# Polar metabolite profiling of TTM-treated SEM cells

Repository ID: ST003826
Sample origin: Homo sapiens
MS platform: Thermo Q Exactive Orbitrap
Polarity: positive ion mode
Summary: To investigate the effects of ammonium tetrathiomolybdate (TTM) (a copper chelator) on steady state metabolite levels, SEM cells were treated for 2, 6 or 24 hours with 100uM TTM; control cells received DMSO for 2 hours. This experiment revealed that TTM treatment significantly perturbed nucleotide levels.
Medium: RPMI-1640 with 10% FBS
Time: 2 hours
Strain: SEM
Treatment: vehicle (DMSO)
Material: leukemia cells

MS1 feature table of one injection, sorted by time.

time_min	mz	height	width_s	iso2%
7.35	229.155	5.2e5	15	-
7.35	191.106	4.5e5	13	-
7.35	354.976	2.1e5	13	-
7.35	344.135	2.1e5	20	-
7.35	118.065	2.0e5	24	-
7.35	391.012	2.0e5	5	-
7.35	160.097	1.7e5	28	-
7.35	459.140	1.6e5	8	-
7.35	293.196	1.5e5	44	-
7.35	122.060	1.5e5	44	-
7.35	286.104	1.5e5	14	-
7.37	170.093	7.3e5	125	-
7.37	238.073	6.0e5	18	-
7.37	127.076	4.5e5	18	-
7.37	254.033	3.9e5	18	-
7.37	305.087	3.8e5	25	-
7.37	147.044	3.8e5	16	-
7.37	336.157	2.9e5	22	-
7.37	265.011	2.1e5	16	-
7.37	347.097	2.0e5	27	-
7.37	144.097	1.9e5	9	-
7.37	275.135	1.9e5	15	-
7.37	227.056	1.9e5	30	-
7.37	310.093	1.5e5	18	-
7.37	181.061	1.5e5	51	-
7.37	205.119	1.4e5	6	-
7.37	410.130	1.4e5	10	-
7.37	388.125	1.3e5	13	-
7.39	123.044	8.3e5	17	-
7.39	130.068	7.1e5	16	-
7.39	243.029	4.5e5	20	-
7.39	119.049	4.2e5	16	-
7.39	341.098	3.8e5	24	-
7.39	258.989	3.6e5	14	-
7.39	329.135	2.3e5	24	-
7.39	313.144	1.7e5	46	-
7.39	240.051	1.7e5	22	-
7.39	384.093	1.3e5	10	-
7.39	278.103	1.2e5	9	-
7.41	210.197	6.2e5	97	-
7.41	409.146	6.0e5	15	-
7.41	279.100	5.3e5	23	-
7.41	352.136	2.3e5	16	-
7.41	173.082	2.2e5	14	-
7.41	348.141	2.0e5	22	-
7.41	288.072	1.8e5	15	-
7.41	371.110	1.6e5	29	-
7.43	233.066	2.6e5	33	-
7.43	261.080	2.3e5	37	-
7.43	416.119	1.8e5	18	-
7.43	274.112	1.6e5	9	-
7.45	141.139	7.8e5	249	-
7.45	128.071	4.8e5	20	-
7.45	156.075	3.7e5	15	-
7.45	270.061	2.0e5	41	-
7.45	258.081	1.8e5	9	-
7.45	289.056	1.3e5	12	-
7.45	285.120	1.3e5	10	-
7.47	276.072	6.4e5	24	-
7.47	168.030	6.4e5	22	-
7.47	197.093	3.9e5	18	-
7.47	209.093	3.9e5	18	-
7.47	124.063	2.5e5	17	-
7.47	122.024	2.3e5	31	-
7.47	258.061	2.1e5	39	-
7.47	475.157	1.4e5	15	-
7.49	190.085	3.3e5	14	-
7.49	413.141	2.8e5	17	-
7.49	194.057	2.1e5	32	-
7.49	320.135	1.8e5	52	-
7.49	312.093	1.8e5	44	-
7.49	185.165	1.5e5	39	-
7.49	96.045	1.3e5	27	-
7.51	339.140	5.9e5	23	-
7.51	158.082	3.1e5	33	-
7.51	316.065	2.3e5	18	-
7.51	350.145	1.4e5	23	-
7.53	194.066	5.8e5	17	-
7.53	148.097	2.2e5	15	-
7.53	189.095	2.2e5	14	-
7.53	138.077	2.1e5	40	-
7.53	402.104	1.8e5	32	-
7.53	164.056	1.7e5	32	-
7.53	332.332	1.7e5	8	-
7.53	122.081	1.7e5	8	-
7.53	335.146	1.6e5	25	-
7.53	74.060	1.5e5	9	-
7.53	222.117	1.4e5	22	-
7.53	408.114	1.4e5	7	-
7.55	306.082	1.6e5	17	-
7.55	275.076	1.3e5	30	-
7.57	174.040	5.8e5	31	-
7.57	123.100	3.1e5	53	-
7.57	166.098	2.5e5	41	-
7.57	193.061	1.8e5	25	-
7.58	302.135	1.7e5	15	-
7.58	434.131	1.5e5	6	-
7.60	191.103	7.9e5	30	-
7.60	160.134	5.0e5	13	-
7.60	150.128	4.8e5	314	-
7.60	211.108	3.7e5	22	-
7.60	264.072	2.2e5	29	-
7.60	252.138	1.6e5	13	-
7.60	157.033	1.5e5	13	-
7.60	332.109	1.3e5	9	-
7.62	236.015	6.3e5	30	-
7.62	251.989	2.1e5	20	-
7.62	317.048	2.1e5	13	-
7.62	346.125	2.1e5	36	-
7.62	203.075	1.6e5	12	-
7.62	361.077	1.4e5	17	-
7.62	384.093	1.4e5	17	-
7.62	118.050	1.2e5	15	-
7.64	230.028	8.1e5	27	-
7.64	176.129	5.7e5	15	-
7.64	241.119	1.9e5	25	-
7.64	327.131	1.7e5	10	-
7.64	317.098	1.4e5	15	-
7.64	294.055	1.3e5	14	-
7.66	245.114	7.4e5	53	-
7.66	318.130	3.4e5	40	-
7.66	308.157	3.4e5	24	-
7.66	117.114	2.9e5	24	-
7.66	276.119	2.2e5	20	-
7.66	342.082	1.9e5	24	-
7.66	258.109	1.7e5	17	-
7.68	144.102	5.4e5	15	-
7.68	316.114	3.2e5	45	-
7.68	266.066	2.1e5	16	-
7.68	247.112	1.7e5	9	-
7.70	208.046	3.7e5	62	-
7.70	177.087	3.4e5	53	-
7.70	147.029	1.7e5	29	-
7.70	412.146	1.7e5	13	-
7.72	146.082	4.2e5	72	-
7.72	403.086	3.2e5	20	-
7.72	205.083	2.0e5	16	-
7.72	259.141	1.8e5	9	-
7.74	318.081	5.2e5	24	-
7.74	89.035	4.3e5	13	-
7.74	314.135	2.4e5	22	-
7.74	373.075	2.2e5	39	-
7.74	378.140	2.0e5	25	-
7.74	354.140	1.9e5	32	-
7.76	112.040	7.5e5	61	-
7.76	302.099	3.2e5	22	-
7.76	345.081	2.5e5	38	-
7.76	195.038	2.4e5	15	-
7.76	110.024	2.1e5	27	-
7.76	396.151	2.1e5	31	-
7.76	277.090	2.0e5	12	-
7.76	161.056	2.0e5	8	-
7.76	200.111	2.0e5	8	-
7.76	213.124	1.6e5	17	-
7.78	246.059	8.7e5	9	-
7.78	422.033	8.5e5	18	-
7.78	426.989	5.2e5	13	-
7.78	218.114	4.4e5	16	-
7.78	230.140	2.7e5	100	-
7.78	345.093	2.4e5	15	-
7.78	521.114	2.3e5	16	-
7.78	398.130	1.9e5	27	-
7.78	386.996	1.8e5	15	-
7.78	463.060	1.5e5	5	-
7.78	277.112	1.5e5	20	-
7.80	146.166	1.6e5	21	-
7.80	197.056	1.4e5	28	-
7.82	338.145	2.4e5	20	-
7.82	329.098	1.9e5	35	-
7.82	223.072	1.6e5	10	-
7.83	256.046	6.9e5	51	-
7.83	230.187	6.4e5	22	-
7.83	239.103	4.2e5	53	-
7.83	116.075	2.7e5	20	-
7.83	301.151	2.2e5	14	-
7.83	416.120	1.6e5	7	-
7.83	295.093	1.4e5	13	-
7.85	148.097	2.4e5	16	-
7.85	188.036	2.2e5	7	-
7.85	340.124	2.0e5	25	-
7.85	156.102	1.9e5	12	-
7.87	317.079	3.3e5	8	-
7.87	307.041	2.4e5	6	-
7.87	129.103	1.9e5	14	-
7.87	178.123	1.7e5	7	-
7.87	259.101	1.7e5	9	-
7.89	810.135	5.1e5	18	-
7.89	320.134	2.1e5	14	-
7.89	247.031	1.9e5	5	-
7.91	294.055	1.4e5	6	-
7.93	375.084	4.6e5	10	-
7.93	200.103	3.6e5	43	-
7.93	413.111	3.2e5	6	-
7.93	296.132	2.3e5	96	-
7.93	121.081	2.0e5	8	-
7.93	351.140	1.7e5	18	-
7.93	210.077	1.6e5	8	-
7.95	331.045	3.4e5	9	-
7.95	171.064	2.8e5	17	-
7.95	114.111	2.7e5	92	-
7.95	473.266	2.6e5	104	-
7.95	369.072	2.3e5	8	-
7.97	156.049	9.6e5	15	-
7.97	194.118	8.1e5	702	-
7.97	203.080	7.0e5	15	-
7.97	188.104	5.6e5	33	-
7.97	167.053	4.4e5	10	-
7.97	279.119	3.2e5	25	-
7.97	75.076	2.6e5	11	-
7.99	154.044	6.6e5	23	-
7.99	127.051	5.9e5	21	-
7.99	203.051	4.4e5	6	-
7.99	218.103	4.1e5	45	-
7.99	203.085	4.0e5	14	-
7.99	174.063	3.4e5	15	-
7.99	203.046	2.7e5	11	-
8.01	186.054	7.7e5	13	-
8.01	203.054	6.9e5	15	-
8.01	116.075	3.8e5	9	-
8.01	270.098	3.5e5	70	-
8.01	326.109	3.0e5	38	-
8.01	349.020	2.9e5	14	-
8.01	389.120	2.1e5	16	-
8.01	100.076	1.9e5	10	-
8.03	313.104	5.7e5	69	-
8.03	179.082	4.6e5	68	-
8.03	305.112	4.5e5	10	-
8.03	144.175	2.5e5	86	-
8.05	271.093	9.7e5	41	-
8.05	145.100	8.6e5	15	-
8.05	289.104	7.4e5	39	-
8.05	348.130	5.0e5	43	-
8.05	221.066	4.9e5	15	-
8.05	343.114	4.7e5	106	-
8.05	319.114	4.7e5	60	-
8.05	377.100	4.4e5	11	-
8.05	173.021	4.3e5	13	-
8.05	293.107	4.1e5	34	-
8.05	333.130	4.1e5	54	-
8.05	403.136	3.9e5	48	-
8.05	168.043	3.9e5	15	-
8.05	363.050	3.9e5	11	-
8.05	330.082	3.8e5	51	-
8.05	167.053	3.5e5	11	-
8.05	406.135	3.4e5	46	-
8.05	122.043	3.4e5	17	-
8.05	345.130	3.2e5	40	-
8.05	190.035	3.2e5	30	-
8.05	361.125	3.2e5	57	-
8.05	273.080	3.1e5	57	-
8.05	74.024	2.6e5	14	-
8.05	113.035	2.5e5	8	-
8.05	290.135	1.9e5	29	-
8.06	165.055	9.1e5	9	-
8.06	174.085	8.9e5	15	-
8.06	245.077	8.2e5	21	-
8.06	136.076	8.1e5	14	-
8.06	166.072	8.0e5	34	-
8.06	324.093	8.0e5	37	-
8.06	269.040	7.9e5	15	-
8.06	216.051	7.4e5	31	-
8.06	300.072	6.0e5	33	-
8.06	305.099	5.9e5	24	-
8.06	175.072	5.5e5	23	-
8.06	346.094	5.1e5	22	-
8.06	205.090	4.9e5	24	-
8.06	268.082	4.9e5	33	-
8.06	359.109	4.9e5	23	-
8.06	206.066	4.3e5	18	-
8.06	123.044	4.2e5	20	-
8.06	296.098	4.1e5	32	-
8.06	415.136	3.9e5	70	-
8.06	254.066	3.7e5	52	-
8.06	258.061	3.6e5	28	-
8.06	169.050	3.5e5	23	-
8.06	194.066	3.3e5	30	-
8.06	251.124	3.2e5	54	-
8.06	167.038	2.8e5	5	-
8.06	300.108	2.8e5	79	-
8.06	270.061	2.7e5	46	-
8.06	293.080	2.6e5	9	-
8.06	151.051	2.5e5	8	-
8.06	430.137	2.4e5	13	-
8.06	118.050	2.3e5	22	-
8.06	366.104	2.3e5	14	-
8.08	364.125	9.2e5	57	-
8.08	100.112	6.7e5	187	-
8.08	180.087	6.0e5	15	-
8.08	128.035	4.7e5	32	-
8.08	124.040	4.4e5	33	-
8.08	233.066	4.3e5	22	-
8.08	193.083	4.0e5	16	-
8.08	307.114	3.7e5	33	-
8.08	290.270	3.6e5	144	-
8.08	344.065	3.5e5	10	-
8.08	164.056	3.3e5	16	-
8.08	372.093	3.3e5	55	-
8.08	330.119	3.2e5	28	-
8.08	164.144	3.2e5	180	-
8.08	188.056	3.0e5	70	-
8.08	98.984	2.9e5	10	-
8.08	121.069	2.9e5	10	-
8.08	239.067	2.7e5	48	-
8.08	284.088	2.7e5	8	-
8.08	378.140	2.5e5	53	-
8.08	385.125	2.5e5	15	-
8.08	119.034	2.4e5	8	-
8.08	312.072	2.3e5	63	-
8.08	414.998	2.2e5	18	-
8.10	337.020	8.6e5	16	-
8.10	362.109	8.3e5	36	-
8.10	315.119	7.4e5	22	-
8.10	183.041	6.5e5	15	-
8.10	344.099	6.0e5	32	-
8.10	110.024	5.9e5	22	-
8.10	174.060	5.5e5	16	-
8.10	306.015	5.4e5	25	-
8.10	336.130	5.3e5	40	-
8.10	297.028	5.3e5	10	-
8.10	281.068	5.1e5	14	-
8.10	333.082	4.8e5	20	-
8.10	181.061	4.7e5	17	-
8.10	410.043	3.9e5	10	-
8.10	125.035	3.5e5	11	-
8.10	398.073	3.4e5	15	-
8.10	287.096	3.2e5	17	-
8.10	130.068	3.2e5	9	-
8.10	434.131	3.1e5	31	-
8.10	207.098	3.1e5	45	-
8.10	327.119	3.0e5	51	-
8.10	127.039	2.8e5	15	-
8.10	388.125	2.8e5	71	-
8.10	227.067	2.8e5	26	-
8.10	376.136	2.6e5	30	-
8.10	227.056	2.6e5	6	-
8.10	416.120	2.6e5	6	-
8.10	339.120	2.5e5	9	-
8.10	282.061	2.3e5	14	-
8.10	240.051	2.3e5	13	-
8.10	432.115	2.3e5	7	-
8.10	470.131	2.3e5	9	-
8.10	224.056	2.2e5	16	-
8.10	132.102	2.2e5	21	-
8.10	266.066	2.2e5	9	-
8.10	166.061	2.1e5	20	-
8.10	96.045	1.8e5	8	-
8.12	84.045	9.1e5	31	-
8.12	275.088	8.4e5	29	-
8.12	314.087	7.9e5	34	-
8.12	241.082	6.0e5	75	-
8.12	348.093	5.8e5	38	-
8.12	218.066	5.8e5	34	-
8.12	374.109	5.7e5	26	-
8.12	335.109	5.2e5	23	-
8.12	269.077	5.1e5	66	-
8.12	283.093	4.9e5	40	-
8.12	138.055	4.5e5	76	-
8.12	268.046	4.1e5	13	-
8.12	172.117	3.6e5	106	-
8.12	253.082	3.4e5	46	-
8.12	158.045	3.4e5	31	-
8.12	89.108	3.1e5	61	-
8.12	356.119	3.1e5	25	-
8.12	311.088	3.0e5	79	-
8.12	285.072	3.0e5	9	-
8.12	299.124	3.0e5	17	-
8.12	238.072	2.7e5	16	-
8.12	157.050	2.7e5	20	-
8.12	390.104	2.6e5	62	-
8.12	414.103	2.3e5	41	-
8.12	370.114	2.3e5	8	-
8.12	192.070	2.2e5	11	-
8.14	301.104	8.0e5	52	-
8.14	191.075	7.9e5	36	-
8.14	284.077	6.5e5	32	-
8.14	319.024	5.0e5	29	-
8.14	215.075	4.9e5	34	-
8.14	128.071	4.4e5	15	-
8.14	376.125	4.4e5	45	-
8.14	404.120	4.0e5	54	-
8.14	342.049	3.8e5	17	-
8.14	226.093	3.6e5	13	-
8.14	315.081	3.5e5	29	-
8.14	437.119	3.1e5	8	-
8.14	402.104	2.8e5	48	-
8.14	193.134	2.4e5	16	-
8.14	168.077	2.0e5	13	-
8.16	471.128	7.6e5	21	-
8.16	666.134	6.8e5	17	-
8.16	400.125	3.0e5	34	-
8.16	147.077	2.8e5	11	-
8.16	332.109	2.4e5	9	-
8.16	360.130	2.0e5	8	-
8.18	302.054	5.1e5	31	-
8.18	308.013	2.6e5	9	-
8.18	349.125	2.4e5	75	-
8.20	87.092	3.1e5	149	-
8.20	159.150	2.9e5	212	-
8.20	148.097	2.7e5	8	-
8.20	230.140	2.7e5	73	-
